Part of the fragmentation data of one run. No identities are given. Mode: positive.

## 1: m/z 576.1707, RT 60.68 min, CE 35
270.9880;10 | 395.0535;100 | 413.6553;7 | 458.8059;6 | 486.1382;8 | 489.3936;6 | 494.3246;77 | 495.2349;32 | 539.2788;6 | 540.3835;6 | 557.3981;14 | 558.1753;21 | 559.3548;11 | 566.8133;10

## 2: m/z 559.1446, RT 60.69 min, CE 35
328.0527;36 | 329.2827;22 | 347.1742;23 | 393.3979;23 | 395.0460;19 | 424.5112;30 | 439.2416;19 | 471.1965;24 | 479.3580;26 | 514.0349;21 | 531.3017;23 | 540.5003;100 | 541.3952;52 | 549.0820;21

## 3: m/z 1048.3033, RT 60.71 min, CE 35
604.4292;11 | 634.4622;16 | 713.0101;9 | 723.3907;37 | 724.4250;25 | 738.7394;10 | 830.3656;14 | 831.3806;21 | 867.3611;19 | 885.2007;100 | 886.5880;22 | 973.7523;9 | 1020.6550;9 | 1029.1184;26

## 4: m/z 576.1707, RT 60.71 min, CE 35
270.8135;5 | 395.2158;36 | 428.1960;4 | 429.9320;13 | 486.5093;5 | 494.4292;100 | 495.4549;19 | 513.1058;5 | 523.0137;5 | 532.5405;6 | 543.3074;5 | 556.6166;7 | 557.4966;12 | 558.5244;21

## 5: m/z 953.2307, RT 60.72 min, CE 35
310.1577;24 | 377.3962;39 | 395.3594;52 | 434.2086;31 | 477.2115;25 | 498.1227;34 | 669.3751;37 | 688.2593;25 | 731.6642;53 | 790.1072;32 | 792.3578;100 | 803.2242;34 | 812.5150;21 | 813.4628;31

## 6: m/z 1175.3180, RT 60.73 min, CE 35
617.2397;24 | 810.8579;22 | 974.8053;19 | 991.5850;43 | 1003.0227;14 | 1012.0858;22 | 1113.1418;100 | 1116.7874;30 | 1128.1874;53 | 1131.2107;14

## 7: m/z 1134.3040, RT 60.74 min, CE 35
385.1315;18 | 411.2449;19 | 473.2854;18 | 587.4811;53 | 706.9568;20 | 719.2488;35 | 825.7501;28 | 946.8888;25 | 953.5494;62 | 954.3693;100 | 973.7996;21 | 997.8828;20 | 1011.2247;28 | 1105.1365;31

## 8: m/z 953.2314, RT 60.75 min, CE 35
307.3625;32 | 395.4447;100 | 396.4565;22 | 631.0475;22 | 635.3782;38 | 671.4787;24 | 747.6644;46 | 765.7262;19 | 803.1783;37 | 820.5648;27 | 822.1547;26 | 839.4987;27 | 892.8932;20 | 938.2762;53

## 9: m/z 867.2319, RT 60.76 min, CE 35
271.0596;41 | 501.2177;32 | 519.1260;57 | 558.0358;44 | 607.4442;25 | 669.4161;27 | 688.8122;68 | 709.4180;35 | 721.2812;48 | 743.1289;66 | 806.7525;28 | 823.2929;52 | 831.3980;100 | 849.4279;52

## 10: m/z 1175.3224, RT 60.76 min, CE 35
645.4756;97 | 809.2380;100 | 829.5785;98 | 849.6531;37 | 925.2457;46 | 983.8671;78 | 1028.5762;57 | 1142.4771;77

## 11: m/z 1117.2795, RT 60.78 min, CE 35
419.1528;37 | 433.0593;80 | 617.0958;27 | 648.6524;100 | 653.6404;55 | 756.3419;72 | 860.9568;28 | 1032.5833;59 | 1038.4387;32 | 1086.4668;46 | 1100.1433;23 | 1100.8926;64

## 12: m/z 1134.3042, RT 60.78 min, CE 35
571.0197;30 | 690.4138;24 | 728.5735;40 | 767.1080;58 | 992.4072;100 | 1022.0154;15 | 1026.7454;33 | 1089.4950;50 | 1116.5040;51

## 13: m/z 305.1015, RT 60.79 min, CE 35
202.9663;100 | 287.0520;2

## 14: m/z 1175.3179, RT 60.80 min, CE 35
760.1195;29 | 770.6510;37 | 787.2155;39 | 841.1162;31 | 851.8096;47 | 925.2668;75 | 993.8267;67 | 1010.9261;57 | 1013.7383;36 | 1089.4406;100 | 1113.5638;26 | 1131.1681;85 | 1156.5978;29 | 1157.2255;37

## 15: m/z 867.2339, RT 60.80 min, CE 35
439.0154;62 | 543.0018;65 | 570.8804;62 | 597.5577;83 | 639.5375;43 | 661.2734;44 | 673.1663;48 | 675.3655;31 | 701.0692;43 | 702.9504;100 | 813.4190;36 | 821.0840;60 | 823.1721;85 | 849.5350;61

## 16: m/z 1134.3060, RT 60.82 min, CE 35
393.2604;67 | 703.6157;58 | 783.7505;40 | 790.4567;35 | 808.6245;28 | 810.4041;74 | 825.5284;48 | 864.7628;100 | 953.2366;53 | 969.9244;55 | 971.5188;31 | 1020.5940;87 | 1021.3453;26 | 1115.3055;46

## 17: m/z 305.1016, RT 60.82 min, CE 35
202.9784;100 | 287.2139;1

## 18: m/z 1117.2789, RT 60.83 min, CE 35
436.9488;100 | 618.0753;19 | 752.2573;65 | 806.8386;23 | 873.7223;35 | 941.9388;56 | 1086.5004;23 | 1091.3871;80 | 1098.9424;27 | 1100.2532;90 | 1104.0784;54

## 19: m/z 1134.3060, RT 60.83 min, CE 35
470.6748;36 | 874.3776;40 | 1102.8639;100 | 1107.1693;31 | 1116.9695;59

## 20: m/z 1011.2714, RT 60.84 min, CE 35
395.2993;11 | 407.2141;12 | 452.8013;29 | 484.2821;12 | 519.1009;38 | 523.3462;17 | 549.1958;21 | 592.3903;10 | 597.3278;18 | 681.1099;17 | 713.9694;13 | 815.5575;16 | 830.5347;30 | 967.3308;100

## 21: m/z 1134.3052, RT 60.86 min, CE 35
345.1489;50 | 632.1763;25 | 649.0623;67 | 719.2493;31 | 812.6757;39 | 844.2542;75 | 858.4219;33 | 894.1454;66 | 953.7324;100 | 1021.7892;45 | 1116.0115;67

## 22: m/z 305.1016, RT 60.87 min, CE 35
202.9719;100

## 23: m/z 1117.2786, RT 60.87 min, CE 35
582.3517;38 | 600.0718;13 | 617.9944;100 | 864.1715;42 | 937.4475;38 | 953.4569;75 | 954.8370;67 | 955.9829;36 | 979.0996;17

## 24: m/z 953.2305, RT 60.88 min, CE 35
337.2941;43 | 341.2110;26 | 357.1407;23 | 395.0471;100 | 418.4215;61 | 419.2286;22 | 513.2675;24 | 607.9528;31 | 628.2722;33 | 753.2334;21 | 754.4268;19 | 802.0853;48 | 803.1998;40 | 868.4874;31

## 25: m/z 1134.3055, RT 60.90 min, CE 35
336.3940;72 | 552.4362;100 | 578.1825;21 | 641.6639;59 | 711.4947;35 | 732.9465;19 | 768.3745;19 | 853.6482;19 | 858.0791;43 | 892.6027;44 | 971.3734;23 | 1090.5461;42 | 1098.7217;40 | 1116.3943;52

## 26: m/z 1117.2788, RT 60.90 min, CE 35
386.3099;25 | 525.3655;25 | 552.3473;40 | 587.2374;24 | 592.3716;28 | 617.3109;57 | 648.8727;100 | 697.1262;56 | 706.2175;23 | 793.6329;24 | 807.3258;25 | 823.4237;28 | 1013.3867;26 | 1073.2122;26

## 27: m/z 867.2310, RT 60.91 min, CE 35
270.9214;49 | 334.9686;27 | 381.1764;29 | 401.1240;29 | 549.5598;27 | 604.9974;76 | 653.1816;31 | 705.2525;100 | 728.8585;44 | 735.5781;48 | 779.3165;60 | 795.5174;44 | 823.1464;57 | 849.4431;73

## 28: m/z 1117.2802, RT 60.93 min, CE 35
487.9735;6 | 580.1451;8 | 617.3262;16 | 650.0494;27 | 702.4060;6 | 705.7771;100 | 781.4646;9 | 820.5406;8 | 954.2169;16 | 955.5129;6 | 960.4287;7 | 1018.4425;6 | 1081.3521;8 | 1087.7788;7

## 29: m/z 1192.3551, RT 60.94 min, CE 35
482.5353;67 | 681.6856;100 | 1028.4009;67

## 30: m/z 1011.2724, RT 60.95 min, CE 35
356.1099;13 | 447.0525;25 | 519.0132;36 | 541.0217;29 | 579.7808;20 | 695.0735;20 | 705.5189;23 | 742.7238;27 | 868.9010;21 | 930.5049;17 | 967.5977;75 | 973.1296;17 | 975.2769;48 | 993.0618;100

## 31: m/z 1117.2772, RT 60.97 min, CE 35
535.8762;17 | 583.6588;39 | 648.3270;44 | 649.7784;62 | 654.8201;28 | 681.4885;39 | 704.8232;100 | 706.5774;47 | 745.7964;87 | 813.1385;29 | 857.3344;44 | 1000.6021;26 | 1018.5570;30 | 1099.1165;26

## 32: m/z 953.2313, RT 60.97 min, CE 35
349.2923;60 | 373.1263;49 | 395.2457;100 | 442.9531;28 | 453.3685;31 | 516.8434;55 | 541.0433;32 | 607.2891;28 | 611.5145;31 | 789.3000;98 | 821.3177;39 | 871.2387;45 | 917.8539;44 | 935.3016;43

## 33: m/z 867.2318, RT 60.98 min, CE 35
271.9014;43 | 364.0484;39 | 520.3026;94 | 560.2877;33 | 600.1240;43 | 602.5125;38 | 692.1365;35 | 705.6315;38 | 721.2160;35 | 730.8331;40 | 733.5807;50 | 792.8669;45 | 824.3397;100 | 850.0898;88

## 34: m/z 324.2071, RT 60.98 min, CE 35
212.0553;3 | 268.0828;100 | 306.1174;1

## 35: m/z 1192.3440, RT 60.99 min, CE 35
932.6658;66 | 974.6680;35 | 1030.4363;66 | 1148.6932;100 | 1174.4395;35

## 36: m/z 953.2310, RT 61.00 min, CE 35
395.1202;34 | 409.2672;22 | 416.5016;52 | 425.3765;42 | 553.5422;25 | 573.4710;23 | 599.1718;36 | 705.2801;38 | 765.6417;25 | 800.6651;77 | 824.1585;23 | 867.1296;50 | 908.9938;23 | 935.3780;100

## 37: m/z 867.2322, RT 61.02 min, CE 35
400.1833;86 | 492.8458;51 | 583.3295;60 | 653.9533;56 | 656.4213;36 | 706.4947;48 | 715.5318;61 | 733.3580;51 | 734.3163;56 | 782.4771;34 | 819.1552;97 | 821.9996;60 | 831.9703;78 | 850.4528;100

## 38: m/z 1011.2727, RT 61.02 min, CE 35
494.7296;67 | 517.1247;59 | 549.1844;100 | 669.3445;47 | 717.7969;36 | 741.2401;41 | 763.0891;68 | 772.2112;81 | 864.3308;34 | 879.6720;34 | 967.0309;57 | 967.7651;59 | 974.8977;47 | 992.8567;97

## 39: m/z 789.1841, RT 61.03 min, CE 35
381.1663;33 | 395.1093;100 | 425.2177;36 | 457.2921;31 | 541.1085;69 | 558.4472;23 | 559.1823;36 | 577.1719;80 | 592.0526;56 | 595.4621;29 | 618.2835;25 | 713.0040;22 | 745.0720;60 | 771.0270;44

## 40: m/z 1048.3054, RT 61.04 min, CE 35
783.2589;35 | 799.1123;13 | 849.4136;21 | 859.8984;12 | 866.5248;21 | 868.5511;14 | 886.2054;22 | 894.6930;53 | 993.4154;26 | 1004.2915;69 | 1016.3096;19 | 1030.1306;100

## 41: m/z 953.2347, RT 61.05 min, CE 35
471.5106;100 | 495.1186;40 | 496.0880;45 | 500.9987;37 | 521.1229;46 | 587.1279;38 | 649.2718;43 | 666.9623;86 | 742.8133;52 | 770.7934;54 | 815.3945;53 | 858.1475;98 | 909.3314;38 | 933.2656;35

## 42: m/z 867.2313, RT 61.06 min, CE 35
361.3867;39 | 376.1323;25 | 391.4124;36 | 519.0587;23 | 606.2819;22 | 661.4252;68 | 674.2092;30 | 687.8145;44 | 705.3545;55 | 706.2815;100 | 734.4043;31 | 763.4200;26 | 832.7587;26 | 844.4174;26

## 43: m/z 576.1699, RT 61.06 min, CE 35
290.8374;15 | 394.4628;10 | 395.1544;61 | 459.3025;5 | 479.1150;7 | 494.3265;100 | 495.0855;34 | 495.8544;6 | 514.1463;6 | 531.2938;6 | 539.2686;11 | 557.4527;19 | 558.4332;13 | 559.6010;5

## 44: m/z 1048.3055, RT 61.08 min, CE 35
552.8926;17 | 745.0557;56 | 746.2053;36 | 814.6578;43 | 885.0333;52 | 885.7079;100 | 886.5054;27 | 943.3173;22 | 1003.3967;12 | 1004.3029;48 | 1011.2798;23 | 1016.4089;24 | 1028.9127;24 | 1030.8077;15

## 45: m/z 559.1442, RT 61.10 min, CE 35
295.3488;14 | 296.1543;8 | 313.3279;9 | 361.9150;12 | 378.0447;8 | 392.0181;7 | 401.2264;7 | 413.8505;8 | 450.3441;10 | 478.1593;100 | 483.1609;9 | 504.8749;9 | 523.5428;18 | 541.2153;55

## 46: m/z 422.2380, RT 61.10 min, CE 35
127.0312;2 | 159.1595;2 | 212.9551;3 | 231.0142;20 | 247.2722;1 | 248.8983;100 | 368.8029;2 | 385.8428;4 | 386.9518;15 | 392.3172;2 | 394.2710;2 | 400.1136;1 | 404.2839;15 | 405.1682;2

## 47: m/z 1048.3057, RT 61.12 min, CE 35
409.1545;11 | 738.4399;24 | 867.6276;42 | 871.4034;31 | 872.5078;22 | 1004.4198;34 | 1028.9778;100 | 1029.6621;36

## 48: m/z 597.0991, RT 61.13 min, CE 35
267.1298;11 | 404.1368;11 | 433.1434;100 | 437.2115;20 | 451.7632;11 | 453.1975;11 | 462.7632;13 | 511.0717;24 | 515.4121;11 | 537.0322;15 | 538.5978;16 | 553.2016;100 | 578.2995;28 | 579.2357;54

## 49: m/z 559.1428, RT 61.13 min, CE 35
192.0002;11 | 195.1478;10 | 215.0034;14 | 305.1291;10 | 311.1613;14 | 329.2066;30 | 394.9246;11 | 471.2227;12 | 478.3135;100 | 515.4167;12 | 523.4616;16 | 540.2814;40 | 541.2549;56 | 544.6833;15

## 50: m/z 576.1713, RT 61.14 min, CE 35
334.3189;12 | 359.0391;12 | 395.1089;100 | 402.8060;10 | 414.2554;17 | 480.3293;10 | 494.1851;67 | 494.7855;71 | 495.5819;25 | 516.6824;12 | 540.4151;16 | 557.3051;9 | 558.1417;23 | 558.8935;18

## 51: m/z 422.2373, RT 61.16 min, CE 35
127.1160;2 | 156.9086;2 | 212.8663;4 | 230.9958;23 | 248.2620;13 | 248.9955;100 | 264.9880;3 | 330.1817;2 | 332.1119;2 | 334.3988;2 | 345.2900;2 | 386.3657;15 | 387.0177;18 | 404.4456;15

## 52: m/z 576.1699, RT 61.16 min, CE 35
255.2336;12 | 395.1883;95 | 414.3669;12 | 430.3684;19 | 476.6511;12 | 494.2200;14 | 494.9630;100 | 504.1370;9 | 525.2991;10 | 531.4293;9 | 539.7524;11 | 557.3177;18 | 558.2741;10 | 559.1802;11

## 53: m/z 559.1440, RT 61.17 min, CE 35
292.7284;12 | 307.1819;10 | 311.1865;14 | 337.1492;11 | 395.3502;10 | 414.4472;10 | 419.4255;12 | 469.1352;15 | 478.3058;100 | 494.9778;15 | 498.2476;12 | 515.3223;9 | 523.3444;14 | 541.0433;47

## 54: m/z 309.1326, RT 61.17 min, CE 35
119.0407;3 | 147.0675;10 | 199.2192;8 | 203.1013;38 | 211.1578;3 | 213.0448;100 | 217.1331;6 | 227.0745;4 | 229.0952;6 | 245.0294;5 | 251.2366;4 | 263.1736;8 | 273.1013;10 | 291.1048;31

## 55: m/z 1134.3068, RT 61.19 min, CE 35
609.5428;100 | 1023.0667;71 | 1091.3392;50

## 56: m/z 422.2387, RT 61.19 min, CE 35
126.8552;3 | 231.0144;20 | 249.0600;100 | 338.2907;3 | 364.2521;3 | 365.2133;3 | 369.3233;4 | 376.3099;3 | 386.6853;28 | 387.3195;7 | 390.2630;3 | 391.3306;3 | 404.3961;21 | 412.7718;4

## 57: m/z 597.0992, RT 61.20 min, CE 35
301.2672;13 | 302.1491;13 | 368.9646;12 | 433.0965;72 | 465.3357;12 | 498.7581;17 | 525.2853;36 | 537.1635;16 | 539.2899;12 | 551.5587;12 | 553.2278;100 | 561.3169;14 | 579.3829;44 | 581.1873;13

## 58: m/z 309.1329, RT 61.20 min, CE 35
119.0526;6 | 146.9941;11 | 185.0671;7 | 199.0729;9 | 203.0758;37 | 213.0833;100 | 217.0730;7 | 226.9378;6 | 245.1262;8 | 251.1086;6 | 254.9072;6 | 263.1576;8 | 273.1056;8 | 291.0929;24

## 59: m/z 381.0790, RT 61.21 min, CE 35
219.1667;32 | 237.2300;13 | 252.9597;12 | 265.1681;43 | 269.0829;10 | 293.2748;13 | 303.2285;11 | 321.1879;27 | 323.3406;17 | 334.7069;42 | 336.3388;15 | 362.2849;63 | 363.2956;100 | 372.1456;24

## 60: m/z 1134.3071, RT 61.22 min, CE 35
395.4546;31 | 634.0483;100 | 642.7197;20 | 800.3783;45 | 883.0422;43 | 950.0546;44 | 1091.6517;47 | 1116.1611;47 | 1120.7700;26

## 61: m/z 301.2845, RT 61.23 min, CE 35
240.2522;100 | 283.1785;6 | 286.1022;5

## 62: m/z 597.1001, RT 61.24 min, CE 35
301.2939;7 | 395.3005;8 | 409.4794;9 | 433.1688;100 | 444.2913;8 | 511.1321;8 | 516.0931;12 | 523.5291;8 | 525.0844;24 | 551.2181;9 | 553.0617;52 | 555.8862;7 | 578.4674;22 | 579.3759;50

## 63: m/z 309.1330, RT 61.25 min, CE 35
126.9271;5 | 147.0102;7 | 174.9490;4 | 199.0025;5 | 203.1478;35 | 211.1031;4 | 213.0018;100 | 217.0019;11 | 229.1555;7 | 245.0303;8 | 251.1517;4 | 263.1882;10 | 273.1423;6 | 291.1809;23

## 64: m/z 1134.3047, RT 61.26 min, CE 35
395.0391;37 | 451.0919;51 | 465.2488;21 | 541.2799;39 | 580.0162;28 | 601.3953;100 | 632.3824;39 | 823.9989;44 | 841.6802;19 | 865.9591;29 | 953.5885;69 | 1071.5320;21 | 1115.8705;49

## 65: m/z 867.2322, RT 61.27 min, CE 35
271.1713;38 | 438.7646;26 | 463.4379;23 | 519.3087;18 | 525.1457;23 | 551.5789;21 | 673.6721;43 | 685.2392;14 | 704.5775;28 | 784.2799;19 | 786.2447;28 | 831.2062;26 | 849.1232;100 | 855.1579;41

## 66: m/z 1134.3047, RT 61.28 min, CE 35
559.3262;49 | 790.0602;53 | 929.5897;55 | 936.4692;67 | 938.4662;42 | 954.6429;100 | 972.4124;48 | 1099.3245;70

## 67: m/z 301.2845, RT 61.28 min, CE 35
240.2082;100 | 283.1714;4 | 286.0910;4

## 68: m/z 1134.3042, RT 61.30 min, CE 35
359.2700;19 | 450.1409;45 | 487.5676;22 | 586.1787;31 | 631.5481;44 | 790.9672;36 | 818.3838;76 | 824.4792;24 | 970.2314;71 | 1099.4402;28 | 1101.7151;44 | 1115.3333;100

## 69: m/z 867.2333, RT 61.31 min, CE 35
271.0020;61 | 464.5105;14 | 471.1844;20 | 480.3250;24 | 519.1793;59 | 527.5353;47 | 581.1596;37 | 675.2960;28 | 704.3355;21 | 705.1185;35 | 732.3748;34 | 759.8448;21 | 819.2966;22 | 849.3649;100

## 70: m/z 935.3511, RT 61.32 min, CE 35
270.9958;37 | 313.0731;4 | 381.0724;2 | 432.9952;3 | 474.9886;2 | 501.1956;2 | 519.1588;100 | 561.1780;2 | 647.6723;2 | 651.2570;2 | 669.3672;10 | 687.2236;10 | 899.2293;2 | 917.1595;20

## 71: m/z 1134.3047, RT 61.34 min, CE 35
599.1025;44 | 634.1425;100 | 733.7494;64 | 756.8325;86 | 935.5668;21 | 989.3394;31 | 1090.5691;73

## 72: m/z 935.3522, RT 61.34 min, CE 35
270.9164;41 | 345.1454;1 | 379.0988;2 | 433.1478;6 | 519.1345;100 | 611.3066;2 | 629.2078;3 | 651.3359;1 | 669.2787;5 | 687.3052;8 | 891.1461;2 | 899.2349;2 | 917.2358;13

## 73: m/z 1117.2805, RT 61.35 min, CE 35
617.1227;100 | 648.6477;23 | 649.6339;14 | 692.7603;19 | 706.6083;59 | 746.1680;33 | 749.4514;30 | 891.7139;22 | 1019.0948;46 | 1059.3744;23 | 1069.2480;11 | 1089.2344;16 | 1099.4679;21 | 1100.3407;17

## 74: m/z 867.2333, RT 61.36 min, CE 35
324.1186;42 | 398.8301;17 | 497.1127;53 | 520.9846;25 | 619.1484;40 | 636.8906;17 | 673.6917;40 | 681.3746;41 | 700.1072;18 | 795.3373;44 | 807.6989;27 | 820.6935;32 | 821.7850;24 | 849.3348;100

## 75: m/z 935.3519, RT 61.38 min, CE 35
271.0874;42 | 313.1870;4 | 433.0826;5 | 475.1419;3 | 501.1956;2 | 519.2020;100 | 561.1689;1 | 611.4865;2 | 629.3150;2 | 633.2156;1 | 669.2407;7 | 687.2856;7 | 899.2799;2 | 917.2569;18

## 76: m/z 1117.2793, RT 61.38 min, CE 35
512.1447;35 | 540.5265;30 | 617.0890;85 | 649.5184;34 | 704.6826;100 | 706.3669;57 | 722.3120;36 | 803.5358;44 | 900.6470;38 | 1019.2107;81 | 1019.8110;48 | 1027.1279;86 | 1058.9165;47 | 1098.6876;51

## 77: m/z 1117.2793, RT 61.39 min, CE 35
599.0189;100 | 618.4499;43 | 648.1793;81 | 748.4206;18 | 790.1750;99 | 839.4409;94 | 955.9799;68 | 1071.5767;75 | 1100.6327;39

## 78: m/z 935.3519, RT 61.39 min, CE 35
271.1607;54 | 272.0021;24 | 349.8364;3 | 433.1219;10 | 434.1292;5 | 519.1776;98 | 520.1887;100 | 616.1369;4 | 652.1273;3 | 670.0156;4 | 670.6413;5 | 687.4643;11 | 688.3901;12 | 918.2770;40

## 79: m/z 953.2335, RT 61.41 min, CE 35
291.0954;28 | 395.0563;100 | 445.0431;18 | 478.7621;18 | 519.0543;21 | 630.3654;17 | 745.1751;20 | 773.6607;21 | 777.2501;25 | 790.4332;32 | 791.1863;20 | 916.7573;43 | 934.7175;77 | 935.3837;59

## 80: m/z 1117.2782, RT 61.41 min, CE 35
437.4732;26 | 570.9498;53 | 589.0447;31 | 616.9778;100 | 648.4471;31 | 649.3987;32 | 705.0294;35 | 705.9874;21 | 725.1710;23 | 789.6596;32 | 954.4846;41 | 955.7306;21 | 1053.3673;32 | 1098.4838;49

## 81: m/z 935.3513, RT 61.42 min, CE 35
271.0384;59 | 272.1508;30 | 313.1578;5 | 433.2128;15 | 434.2484;5 | 502.0159;4 | 519.0771;81 | 520.1357;100 | 670.3193;11 | 688.3504;14 | 850.1024;4 | 900.3395;5 | 901.7355;4 | 918.2318;36

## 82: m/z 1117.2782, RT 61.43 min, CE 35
586.3488;13 | 599.1462;100 | 602.3723;23 | 617.6008;42 | 714.4127;46 | 955.4945;20 | 956.6951;12 | 1099.6677;31

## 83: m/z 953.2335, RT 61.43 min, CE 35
395.1552;37 | 396.2303;40 | 560.5013;54 | 622.8586;31 | 642.4078;34 | 692.4858;36 | 762.4001;77 | 772.2401;24 | 792.3062;56 | 800.1265;32 | 872.9162;100 | 910.1738;35 | 917.8900;69 | 935.3972;58

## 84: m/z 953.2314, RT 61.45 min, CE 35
287.3158;22 | 338.9203;27 | 395.0154;100 | 417.2115;22 | 541.1374;32 | 589.2703;18 | 682.5305;25 | 691.3074;24 | 704.8450;67 | 790.5644;45 | 878.7943;18 | 909.3387;24 | 916.6579;25 | 934.8830;30

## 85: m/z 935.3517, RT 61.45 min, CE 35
271.0474;51 | 272.0662;27 | 349.0831;4 | 433.0869;9 | 433.9475;4 | 475.2401;3 | 519.1531;98 | 520.1840;100 | 560.9717;4 | 651.4594;3 | 652.4066;4 | 670.2778;11 | 688.2945;13 | 918.2700;29

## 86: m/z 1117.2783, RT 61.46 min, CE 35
618.2640;32 | 839.4799;26 | 879.5728;24 | 883.0017;57 | 937.7878;23 | 954.1628;29 | 956.4587;14 | 1008.8146;45 | 1013.0730;17 | 1020.4851;70 | 1073.5469;64 | 1083.6925;28 | 1096.3594;100 | 1099.9211;34

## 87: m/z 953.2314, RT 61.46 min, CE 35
339.0798;31 | 395.1342;40 | 436.4055;41 | 610.2910;42 | 671.6174;35 | 687.4603;54 | 731.3632;46 | 792.5538;89 | 804.0070;42 | 850.4059;35 | 864.4077;51 | 910.2975;94 | 922.6263;31 | 936.3975;100

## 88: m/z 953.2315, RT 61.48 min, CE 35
391.0638;33 | 393.2307;28 | 395.1589;100 | 409.2694;28 | 539.0407;35 | 642.8629;31 | 650.0248;43 | 724.3819;36 | 788.8102;55 | 899.2749;29 | 909.6583;32 | 917.1764;30 | 935.2090;81 | 936.7645;30

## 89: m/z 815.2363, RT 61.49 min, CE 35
271.0745;6 | 287.0253;2 | 435.1911;1 | 519.1369;4 | 578.6009;1 | 651.2187;100 | 653.2513;2 | 658.8468;1 | 665.3176;1 | 683.0876;2 | 753.0803;1 | 771.2405;1 | 796.9835;10

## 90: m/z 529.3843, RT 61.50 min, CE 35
199.1541;2 | 342.3283;87 | 464.5268;2 | 482.4786;100 | 484.4257;4 | 510.9018;2 | 520.2840;1

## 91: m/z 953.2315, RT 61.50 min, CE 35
357.1656;26 | 394.9908;100 | 632.1508;55 | 691.9645;26 | 735.1878;31 | 737.7301;49 | 738.3647;24 | 791.4534;20 | 792.2832;80 | 793.0760;25 | 861.9867;31 | 910.1293;19 | 917.9197;22 | 936.3069;51

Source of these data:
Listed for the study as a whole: Petroselinum crispum, blank sample
Acquired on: LTQ-FT (Thermo Fisher Scientific)
Sample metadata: organism: Petroselinum crispum; tissue: shoot; cultivar: Paramount
Title: LC-MS analysis of parsley
